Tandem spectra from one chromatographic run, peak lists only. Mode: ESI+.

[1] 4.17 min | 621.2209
322.0945(100%)  323.0978(21%)  324.1008(3%)  393.9641(2%)  455.9829(2%)  477.9854(4%)  540.0041(11%)  558.0148(3%)

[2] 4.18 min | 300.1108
184.0913(7%)  212.0889(14%)  213.0916(2%)  268.0827(100%)  269.0863(14%)  286.0951(6%)

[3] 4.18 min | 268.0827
130.9746(5%)  148.9876(5%)  156.0568(3%)  176.9850(2%)  184.0910(81%)  185.0948(10%)  196.0955(2%)  212.0883(53%)  213.0914(8%)  240.0861(2%)  268.0831(100%)

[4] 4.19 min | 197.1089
70.0293(43%)  72.0450(7%)  98.0288(51%)  100.0446(8%)  124.0853(46%)  132.9317(8%)  137.0424(6%)  141.1134(16%)  153.0434(18%)  154.0494(100%)  155.0529(11%)  169.1100(31%)  184.0910(37%)  197.1091(37%)

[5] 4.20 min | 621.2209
322.0944(100%)  323.0978(20%)  324.1004(2%)  331.9439(3%)  351.9515(2%)  393.9630(5%)  413.9717(3%)  415.9663(4%)  455.9820(5%)  475.9896(6%)  477.9849(10%)  540.0035(26%)  541.0044(3%)  558.0149(9%)

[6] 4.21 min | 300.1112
184.0911(7%)  212.0887(14%)  213.0916(2%)  268.0826(100%)  269.0862(14%)  270.0885(2%)  286.0943(6%)

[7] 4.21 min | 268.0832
130.9747(7%)  148.9868(6%)  156.0558(2%)  167.0009(2%)  168.0576(1%)  176.9860(4%)  184.0911(67%)  185.0948(8%)  186.1001(1%)  196.0920(2%)  212.0885(57%)  213.0924(6%)  240.0857(2%)  268.0822(100%)

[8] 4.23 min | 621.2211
322.0943(100%)  323.0973(21%)  331.9431(8%)  351.9504(5%)  393.9626(15%)  413.9709(9%)  415.9660(9%)  455.9823(12%)  457.9785(5%)  475.9903(13%)  477.9847(26%)  540.0036(64%)  541.0060(7%)  558.0148(21%)

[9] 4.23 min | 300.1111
184.0913(8%)  212.0886(16%)  268.0827(100%)  269.0864(14%)  286.0948(5%)

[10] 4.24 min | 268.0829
98.9448(7%)  112.9664(6%)  130.9739(46%)  131.9788(5%)  148.9875(35%)  155.0442(4%)  166.9971(14%)  176.9868(14%)  184.0906(100%)  185.0934(5%)  194.9972(5%)  212.0881(64%)  213.0902(7%)  268.0820(97%)

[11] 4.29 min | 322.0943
98.9425(4%)  112.0017(3%)  130.9742(11%)  148.9879(9%)  167.0022(3%)  204.9834(3%)  205.0209(5%)  209.0406(3%)  211.1261(4%)  246.9659(7%)  322.0946(100%)

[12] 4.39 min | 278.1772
91.0219(35%)  105.0399(57%)  117.0419(51%)  130.9754(17%)  155.0602(42%)  178.0563(39%)  179.0641(19%)  191.0651(100%)  192.0700(20%)  204.0744(24%)  205.0825(58%)  218.0915(65%)  233.1158(54%)  278.1769(29%)

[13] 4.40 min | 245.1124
70.0284(20%)  98.0287(29%)  98.9434(22%)  120.0529(100%)  124.0594(43%)  130.9745(70%)  148.9851(17%)  153.0402(14%)  154.0508(75%)  172.0832(15%)  184.0922(37%)  205.0202(14%)  212.0871(79%)  245.1086(13%)

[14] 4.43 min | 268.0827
156.0571(2%)  184.0912(60%)  185.0948(7%)  196.0924(2%)  212.0886(52%)  213.0920(6%)  240.0856(2%)  268.0826(100%)

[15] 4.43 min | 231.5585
122.9920(14%)  130.9746(100%)  134.9973(24%)  148.9859(45%)  161.0174(13%)  164.9605(21%)  167.0014(19%)  169.0366(13%)  169.0761(12%)  181.0749(26%)  184.0921(38%)  212.0892(63%)

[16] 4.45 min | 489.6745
268.0833(11%)  305.0697(3%)  314.0752(12%)  319.0867(9%)  328.0916(32%)  329.0945(3%)  333.1028(38%)  334.1041(4%)  342.1078(100%)  343.1107(12%)  344.1054(2%)  388.0996(3%)  489.6744(13%)

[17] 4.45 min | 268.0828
156.0569(3%)  184.0915(76%)  185.0949(9%)  196.0925(3%)  212.0887(59%)  213.0921(7%)  240.0863(2%)  268.0828(100%)

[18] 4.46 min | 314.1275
184.0915(5%)  212.0890(12%)  268.0830(100%)  269.0864(15%)  286.0946(5%)

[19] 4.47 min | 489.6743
268.0828(10%)  305.0695(2%)  314.0754(12%)  319.0865(8%)  328.0916(30%)  329.0945(3%)  333.1029(37%)  334.1037(4%)  342.1078(100%)  343.1104(12%)  344.1049(2%)  388.1004(2%)  489.6739(15%)

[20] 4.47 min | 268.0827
156.0570(3%)  184.0914(69%)  185.0947(8%)  196.0923(3%)  212.0889(56%)  213.0922(6%)  240.0862(2%)  268.0828(100%)

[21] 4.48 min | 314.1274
184.0914(7%)  212.0889(14%)  213.0921(2%)  268.0831(100%)  269.0864(17%)  270.0892(2%)  286.0948(5%)

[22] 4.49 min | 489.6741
268.0829(11%)  305.0699(2%)  314.0752(12%)  319.0860(9%)  328.0916(32%)  329.0938(4%)  333.1025(36%)  334.1041(5%)  342.1078(100%)  343.1105(12%)  344.1052(3%)  388.0996(3%)  489.6740(13%)

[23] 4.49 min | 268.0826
156.0574(3%)  184.0915(76%)  185.0949(9%)  196.0925(3%)  212.0888(58%)  213.0917(7%)  240.0858(3%)  268.0829(100%)

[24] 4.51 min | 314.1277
184.0912(6%)  212.0889(13%)  268.0827(100%)  269.0861(14%)  286.0947(6%)

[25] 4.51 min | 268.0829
130.9744(5%)  148.9877(4%)  156.0564(3%)  167.0002(1%)  168.0586(2%)  184.0916(62%)  185.0941(8%)  196.0912(3%)  212.0887(51%)  213.0915(5%)  240.0860(2%)  268.0827(100%)

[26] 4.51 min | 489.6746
268.0830(13%)  314.0760(11%)  319.0873(6%)  328.0909(34%)  333.1021(32%)  334.1037(4%)  342.1082(100%)  343.1104(14%)  344.1030(6%)  388.0965(3%)  398.0841(17%)  416.0964(26%)  417.0981(4%)  489.6700(9%)

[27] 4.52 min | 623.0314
289.9297(8%)  331.9441(14%)  351.9503(10%)  393.9640(21%)  413.9702(15%)  415.9676(14%)  455.9830(21%)  457.9782(6%)  475.9898(24%)  477.9859(37%)  540.0041(100%)  541.0068(10%)  558.0152(31%)  623.0314(85%)

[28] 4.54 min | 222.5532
98.9440(13%)  112.9626(9%)  130.9753(33%)  148.9878(17%)  154.0427(6%)  156.0578(5%)  184.0918(100%)  185.0938(14%)  196.0917(5%)  212.0892(91%)  213.0909(8%)

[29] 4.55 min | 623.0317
289.9303(6%)  331.9435(12%)  351.9503(7%)  393.9636(22%)  413.9707(13%)  415.9672(12%)  455.9828(18%)  457.9772(7%)  475.9904(20%)  477.9853(37%)  540.0044(100%)  541.0056(9%)  558.0159(31%)  623.0316(89%)

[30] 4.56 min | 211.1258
70.0296(55%)  86.0641(21%)  92.9881(18%)  98.0294(70%)  114.0627(46%)  138.1020(70%)  150.0421(12%)  153.0426(22%)  154.0499(100%)  155.0528(11%)  155.1306(22%)  166.0986(16%)  183.1284(39%)  211.1262(80%)

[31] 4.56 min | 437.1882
148.9865(5%)  150.9847(2%)  166.9994(5%)  195.0776(2%)  211.1207(2%)  223.0331(2%)  228.9504(3%)  268.0818(10%)  303.1047(4%)  437.1877(100%)

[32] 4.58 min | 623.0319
289.9301(7%)  331.9433(13%)  351.9523(10%)  393.9638(24%)  413.9712(14%)  415.9668(13%)  455.9819(18%)  457.9782(8%)  475.9887(23%)  477.9855(36%)  540.0042(100%)  541.0061(10%)  558.0161(32%)  623.0315(88%)

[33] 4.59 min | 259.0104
98.9438(11%)  100.9593(3%)  112.9611(7%)  116.9566(3%)  130.9747(100%)  148.9878(74%)  166.9597(5%)  167.0000(36%)  168.9509(3%)  184.9675(8%)  185.0207(4%)  197.1073(3%)  223.0323(4%)

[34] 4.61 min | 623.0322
289.9312(7%)  331.9439(11%)  351.9507(9%)  393.9634(21%)  413.9706(16%)  415.9655(13%)  455.9834(20%)  457.9790(7%)  475.9908(21%)  477.9849(37%)  540.0040(100%)  541.0075(9%)  558.0156(30%)  623.0313(87%)

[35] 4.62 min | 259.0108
98.9440(11%)  112.9632(11%)  130.9753(100%)  148.9870(77%)  149.9904(5%)  154.0495(4%)  166.9563(8%)  166.9997(25%)  168.9557(3%)  184.9677(7%)  223.0318(10%)

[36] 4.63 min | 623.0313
289.9309(7%)  331.9435(11%)  351.9508(10%)  393.9629(25%)  413.9704(16%)  415.9664(14%)  455.9819(20%)  457.9792(6%)  475.9893(23%)  477.9847(41%)  540.0040(100%)  541.0067(10%)  558.0149(35%)  623.0321(86%)

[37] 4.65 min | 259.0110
82.9483(4%)  86.9428(5%)  98.9421(11%)  100.9578(4%)  112.9612(15%)  130.9751(100%)  148.9877(72%)  166.9566(13%)  167.0005(45%)  168.9511(5%)  184.9697(4%)  200.9612(4%)  202.9830(4%)  223.0319(5%)

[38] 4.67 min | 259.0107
82.9470(6%)  98.9439(9%)  112.9608(8%)  118.9726(4%)  130.9747(100%)  148.9869(92%)  149.9908(7%)  166.9542(8%)  167.0012(33%)  168.0042(4%)  184.9666(4%)  185.0162(4%)  186.9651(4%)  223.0319(5%)

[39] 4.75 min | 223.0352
82.9479(13%)  112.9612(13%)  130.9754(25%)  148.9874(27%)  184.0884(15%)  190.9816(42%)  196.9563(13%)  196.9927(17%)  207.0136(81%)  208.9943(100%)  209.9923(16%)  210.9862(22%)  212.0886(16%)  215.0029(16%)

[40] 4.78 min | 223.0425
112.9596(8%)  130.9752(24%)  132.9361(7%)  148.9917(6%)  150.9985(5%)  169.0128(11%)  190.9812(69%)  191.9808(11%)  194.9778(6%)  207.0132(63%)  208.9936(100%)  209.9934(12%)  210.9913(12%)

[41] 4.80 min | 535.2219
130.9741(7%)  148.9865(9%)  351.1231(7%)  387.1430(9%)  405.1530(13%)  406.1652(7%)  423.1726(15%)  443.1710(16%)  444.1824(9%)  461.1846(100%)  462.1881(33%)  463.1823(12%)  479.1936(31%)  480.1980(10%)

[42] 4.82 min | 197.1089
70.0297(44%)  72.0457(18%)  98.0292(62%)  100.0470(9%)  111.9999(7%)  124.0844(51%)  125.0867(8%)  141.1118(7%)  153.0423(17%)  154.0497(100%)  155.0520(17%)  169.1105(32%)  180.0831(9%)  197.1088(53%)

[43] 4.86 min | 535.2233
148.9887(7%)  351.1221(9%)  369.1327(6%)  387.1426(8%)  405.1559(16%)  406.1586(7%)  423.1719(11%)  424.1742(5%)  443.1708(35%)  444.1782(13%)  461.1830(100%)  462.1888(27%)  463.1798(11%)  479.1931(22%)

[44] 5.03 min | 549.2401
130.9748(10%)  419.1712(18%)  420.1742(7%)  437.1834(10%)  439.1828(6%)  457.1879(29%)  458.1861(9%)  475.2000(100%)  476.2014(27%)  477.2054(9%)  478.2020(6%)  493.2083(30%)  494.2082(7%)  547.2123(22%)

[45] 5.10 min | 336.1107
148.9867(5%)  176.9843(4%)  308.0777(11%)  336.1103(100%)

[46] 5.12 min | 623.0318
269.9230(6%)  289.9312(8%)  331.9435(13%)  351.9511(10%)  393.9640(24%)  413.9712(16%)  415.9668(15%)  455.9818(20%)  475.9895(22%)  477.9858(41%)  540.0034(100%)  541.0054(10%)  558.0158(33%)  623.0311(93%)

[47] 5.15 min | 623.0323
289.9309(8%)  331.9440(12%)  351.9513(8%)  393.9636(22%)  413.9700(15%)  415.9663(14%)  455.9829(19%)  457.9779(6%)  475.9896(21%)  477.9848(37%)  540.0040(100%)  541.0062(7%)  558.0146(32%)  623.0321(88%)

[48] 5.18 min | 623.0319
289.9300(8%)  331.9438(13%)  351.9512(9%)  393.9635(23%)  413.9708(15%)  415.9660(14%)  455.9828(21%)  457.9778(7%)  475.9899(24%)  477.9858(41%)  540.0038(100%)  541.0073(10%)  558.0147(34%)  623.0318(89%)

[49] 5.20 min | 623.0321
289.9312(7%)  331.9445(12%)  351.9516(9%)  393.9633(22%)  413.9707(14%)  415.9664(13%)  455.9833(19%)  457.9769(6%)  475.9894(21%)  477.9852(39%)  540.0042(100%)  541.0087(8%)  558.0159(34%)  623.0316(91%)

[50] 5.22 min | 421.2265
98.9435(17%)  112.9631(18%)  130.9747(95%)  131.9790(11%)  146.9577(44%)  148.9883(48%)  166.9995(18%)  203.0219(12%)  221.0381(37%)  321.1331(48%)  373.9546(13%)  393.9561(14%)  413.9710(11%)  421.2255(100%)

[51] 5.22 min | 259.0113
98.9447(11%)  100.9603(9%)  112.9617(11%)  116.9561(6%)  130.9749(100%)  148.9875(66%)  166.9597(5%)  167.0009(19%)  168.9538(6%)  184.9703(5%)  186.9645(5%)

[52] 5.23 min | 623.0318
289.9315(8%)  331.9437(14%)  351.9520(8%)  393.9634(24%)  413.9688(15%)  415.9655(13%)  455.9828(21%)  457.9782(7%)  475.9901(22%)  477.9853(40%)  540.0035(100%)  541.0049(9%)  558.0157(33%)  623.0325(90%)

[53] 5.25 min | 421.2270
98.9443(10%)  100.9597(17%)  112.9619(13%)  130.9753(100%)  146.9577(32%)  148.9882(52%)  167.0014(32%)  211.1287(10%)  221.0379(25%)  246.9631(10%)  321.1325(36%)  322.1404(10%)  393.9635(14%)  421.2259(57%)

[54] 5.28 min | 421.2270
82.9466(15%)  130.9755(100%)  148.9871(71%)  267.9241(10%)  289.9293(10%)  362.2563(19%)  363.2610(14%)  393.9654(11%)  395.9608(12%)

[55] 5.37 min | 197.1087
70.0295(39%)  71.9152(5%)  72.0453(9%)  98.0295(55%)  99.0311(5%)  100.0439(9%)  124.0848(35%)  141.1133(20%)  149.0861(5%)  153.0404(20%)  154.0493(100%)  169.1105(16%)  195.0914(6%)  197.1096(28%)

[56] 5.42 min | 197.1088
70.0292(36%)  72.0455(10%)  83.9814(8%)  98.0287(78%)  100.0449(9%)  124.0841(48%)  125.0883(8%)  130.9740(8%)  137.0437(8%)  153.0416(24%)  154.0492(100%)  155.0541(10%)  169.1107(35%)  197.1078(44%)

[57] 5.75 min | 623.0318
289.9321(7%)  331.9442(13%)  351.9508(9%)  393.9627(24%)  413.9704(16%)  415.9664(13%)  455.9827(21%)  457.9778(6%)  475.9897(19%)  477.9856(39%)  540.0032(100%)  541.0054(9%)  558.0148(34%)  623.0314(87%)

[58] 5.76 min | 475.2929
147.0932(2%)  251.0012(2%)  251.0325(100%)  252.0342(17%)  269.0419(2%)  307.0985(81%)  308.0999(18%)  325.1057(3%)  363.1639(73%)  364.1691(20%)  381.1764(2%)  419.2316(5%)  473.3216(3%)

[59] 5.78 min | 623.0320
289.9305(7%)  291.9274(6%)  331.9445(14%)  351.9501(10%)  393.9642(24%)  413.9700(15%)  415.9662(15%)  455.9835(21%)  475.9899(24%)  477.9854(40%)  540.0038(100%)  541.0074(9%)  558.0147(31%)  623.0316(84%)

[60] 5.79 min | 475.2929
174.9928(4%)  223.0471(9%)  225.0254(10%)  251.0314(100%)  252.0365(13%)  299.0485(14%)  307.0980(85%)  308.0989(16%)  325.1202(4%)  363.1631(86%)  364.1662(16%)

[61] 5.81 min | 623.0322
289.9305(6%)  331.9434(11%)  351.9521(9%)  393.9632(25%)  413.9717(14%)  415.9656(15%)  455.9827(18%)  457.9788(6%)  475.9901(20%)  477.9859(41%)  540.0045(100%)  541.0051(10%)  558.0153(32%)  623.0315(97%)

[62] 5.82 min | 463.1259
207.0132(23%)  223.0464(49%)  224.0478(16%)  225.0260(99%)  226.0263(23%)  227.0218(9%)  266.9879(9%)  281.0374(25%)  283.0209(11%)  284.9998(17%)  299.0497(100%)  300.0506(34%)  301.0474(15%)  355.0598(8%)

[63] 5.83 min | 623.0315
289.9303(8%)  331.9441(12%)  351.9500(9%)  393.9633(27%)  413.9701(17%)  415.9665(14%)  455.9823(22%)  457.9805(6%)  475.9881(23%)  477.9853(39%)  540.0038(100%)  541.0073(10%)  558.0140(31%)  623.0320(92%)

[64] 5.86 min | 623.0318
289.9302(9%)  331.9439(13%)  351.9513(9%)  393.9640(26%)  413.9703(16%)  415.9667(15%)  455.9838(19%)  457.9788(6%)  475.9901(25%)  477.9853(39%)  540.0039(100%)  541.0055(10%)  558.0159(38%)  623.0314(89%)

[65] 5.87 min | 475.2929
251.0317(96%)  252.0362(14%)  269.0452(4%)  307.0981(100%)  308.1010(19%)  325.1080(4%)  363.1627(70%)  364.1669(22%)  365.1741(3%)  419.2277(6%)

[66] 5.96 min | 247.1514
98.0272(10%)  107.0311(12%)  111.9960(4%)  120.0522(36%)  124.0596(100%)  148.0609(24%)  154.0499(17%)  155.0517(4%)  165.0918(11%)

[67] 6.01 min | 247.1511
98.0279(4%)  107.0317(4%)  120.0542(10%)  124.0596(100%)  148.0626(17%)  153.0414(4%)  154.0494(13%)  165.0894(10%)

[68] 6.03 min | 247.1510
65.9958(4%)  88.0438(4%)  98.0281(10%)  103.0221(5%)  107.0306(5%)  120.0523(25%)  121.0582(7%)  124.0598(100%)  125.0647(6%)  148.0624(16%)  154.0503(19%)  165.0904(10%)

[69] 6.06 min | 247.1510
70.0296(12%)  83.0272(4%)  98.0286(7%)  103.0238(4%)  107.0300(5%)  120.0531(23%)  124.0593(100%)  125.0614(7%)  148.0622(18%)  154.0507(13%)  165.0922(9%)

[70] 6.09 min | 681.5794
115.0580(100%)  116.0422(31%)  116.0614(9%)  123.0870(10%)  133.0715(11%)  237.2065(9%)  333.2799(24%)  334.2816(8%)  351.2903(53%)  352.2761(37%)  353.2787(16%)  369.3038(62%)  370.3066(13%)  681.5806(52%)

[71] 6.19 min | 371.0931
73.0115(15%)  149.0225(13%)  167.0316(20%)  169.0147(12%)  266.9840(56%)  267.9872(15%)  268.9718(27%)  281.0381(11%)  283.0181(14%)  284.9953(100%)  285.9980(20%)  286.9940(17%)  299.0499(33%)  300.0491(20%)

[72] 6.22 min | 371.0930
73.0106(23%)  91.0255(17%)  266.9838(46%)  267.9835(14%)  268.9641(30%)  281.0403(19%)  283.0147(24%)  284.9965(100%)  285.9961(20%)  286.9924(12%)  299.0497(51%)  300.0504(16%)  303.0086(13%)  355.0610(12%)

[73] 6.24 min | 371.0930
73.0117(29%)  91.0270(13%)  149.0197(16%)  266.9862(41%)  268.9650(41%)  269.9678(11%)  281.0380(10%)  283.0187(15%)  284.9957(100%)  285.9978(21%)  286.9975(15%)  299.0498(49%)  300.0504(12%)  303.0110(16%)

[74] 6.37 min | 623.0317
289.9312(7%)  331.9443(12%)  351.9515(10%)  393.9647(25%)  413.9698(14%)  415.9677(12%)  455.9818(22%)  457.9788(6%)  475.9885(21%)  477.9850(42%)  540.0038(100%)  541.0061(10%)  558.0139(33%)  623.0314(85%)

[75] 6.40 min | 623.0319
289.9313(8%)  331.9439(13%)  351.9496(9%)  393.9647(22%)  413.9709(14%)  415.9664(14%)  455.9832(23%)  457.9774(6%)  475.9901(24%)  477.9853(42%)  540.0038(100%)  541.0063(9%)  558.0146(31%)  623.0312(84%)

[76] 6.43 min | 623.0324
289.9312(7%)  331.9430(11%)  351.9504(8%)  393.9636(24%)  413.9706(15%)  415.9675(12%)  455.9826(19%)  457.9782(7%)  475.9895(23%)  477.9850(36%)  540.0042(100%)  541.0070(9%)  558.0156(33%)  623.0315(81%)

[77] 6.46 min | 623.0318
289.9294(8%)  291.9260(5%)  331.9436(12%)  351.9507(10%)  393.9632(20%)  413.9709(15%)  415.9660(16%)  455.9826(21%)  475.9900(21%)  477.9856(40%)  540.0041(100%)  541.0095(9%)  558.0158(34%)  623.0318(83%)

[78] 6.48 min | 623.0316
289.9308(8%)  331.9441(12%)  351.9503(8%)  393.9636(22%)  413.9709(14%)  415.9666(14%)  455.9824(20%)  457.9782(7%)  475.9883(22%)  477.9848(35%)  540.0037(100%)  541.0101(7%)  558.0153(33%)  623.0316(87%)

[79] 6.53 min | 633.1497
223.0453(7%)  224.0518(2%)  225.0287(3%)  284.9956(2%)  286.9973(2%)  299.0535(2%)  300.0509(2%)  355.0593(3%)  356.0645(4%)  357.0599(9%)  359.0223(2%)  361.0178(3%)  371.0872(2%)  633.1506(100%)

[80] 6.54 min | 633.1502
223.0455(3%)  224.0457(2%)  225.0276(2%)  281.0409(2%)  284.9978(3%)  286.9947(2%)  299.0465(2%)  301.0478(5%)  355.0608(4%)  356.0585(5%)  357.0600(7%)  361.0218(4%)  373.0900(2%)  633.1497(100%)

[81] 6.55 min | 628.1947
223.0463(40%)  225.0247(30%)  266.9857(10%)  281.0393(11%)  284.9966(39%)  285.9958(13%)  299.0498(53%)  300.0517(12%)  355.0605(100%)  356.0604(37%)  357.0590(18%)  359.0207(27%)  360.0203(10%)  371.0918(13%)

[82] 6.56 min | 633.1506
73.0118(2%)  223.0455(4%)  225.0278(3%)  284.9964(2%)  286.9933(2%)  299.0482(4%)  300.0524(2%)  301.0483(3%)  355.0599(4%)  356.0615(4%)  357.0592(7%)  358.0587(2%)  361.0155(2%)  633.1495(100%)

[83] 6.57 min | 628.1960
223.0462(53%)  224.0468(15%)  225.0257(35%)  266.9857(16%)  281.0371(15%)  284.9954(43%)  299.0496(60%)  300.0501(14%)  355.0612(100%)  356.0616(43%)  357.0575(21%)  359.0198(26%)  360.0195(12%)  371.0906(18%)

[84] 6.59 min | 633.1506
223.0466(3%)  225.0402(2%)  227.0238(3%)  284.9974(4%)  286.9930(3%)  299.0495(3%)  300.0516(3%)  301.0475(4%)  355.0595(4%)  356.0622(5%)  357.0598(8%)  358.0609(3%)  373.0887(2%)  633.1495(100%)

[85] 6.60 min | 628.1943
223.0468(50%)  224.0472(15%)  225.0265(28%)  266.9852(10%)  281.0379(10%)  284.9974(50%)  285.9964(14%)  299.0503(57%)  300.0517(17%)  355.0619(100%)  356.0615(46%)  357.0592(31%)  359.0181(23%)  371.0929(19%)

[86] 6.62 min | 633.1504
73.0133(3%)  223.0468(4%)  225.0261(6%)  227.0224(2%)  285.0000(3%)  286.9981(3%)  299.0515(3%)  301.0470(6%)  302.0466(3%)  355.0579(2%)  356.0612(4%)  357.0611(10%)  358.0622(3%)  633.1492(100%)

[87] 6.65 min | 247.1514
83.0289(5%)  98.0287(5%)  107.0300(11%)  120.0531(10%)  121.0577(3%)  124.0596(100%)  125.0603(3%)  148.0623(23%)  149.0670(3%)  154.0510(4%)  165.0916(10%)

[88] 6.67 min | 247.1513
65.9975(4%)  83.0282(3%)  107.0289(6%)  120.0527(19%)  124.0598(100%)  125.0591(5%)  148.0624(23%)  154.0494(8%)  165.0896(8%)

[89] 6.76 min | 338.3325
81.0358(14%)  83.0513(13%)  93.0376(20%)  97.0323(15%)  97.0711(12%)  107.0561(16%)  111.0883(10%)  125.0687(9%)  135.0934(12%)  139.0867(12%)  149.1083(11%)  256.2519(15%)  336.1098(100%)  338.3288(21%)

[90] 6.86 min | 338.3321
69.0338(21%)  83.0519(27%)  95.0543(22%)  97.0326(20%)  97.0705(19%)  100.0458(17%)  107.0550(21%)  109.0724(26%)  111.0506(22%)  111.0870(16%)  114.0629(17%)  135.0908(27%)  336.1101(100%)  338.3323(15%)

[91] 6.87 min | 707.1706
223.0454(3%)  224.0462(4%)  225.0436(4%)  299.0511(5%)  300.0469(5%)  301.0490(4%)  355.0608(4%)  356.0590(7%)  357.0576(7%)  359.0208(3%)  360.0203(4%)  361.0193(4%)  430.0843(3%)  707.1697(100%)

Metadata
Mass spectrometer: impact HD
Run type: pooled QC
Title: Human Skin Microbiome Isolates
Tags: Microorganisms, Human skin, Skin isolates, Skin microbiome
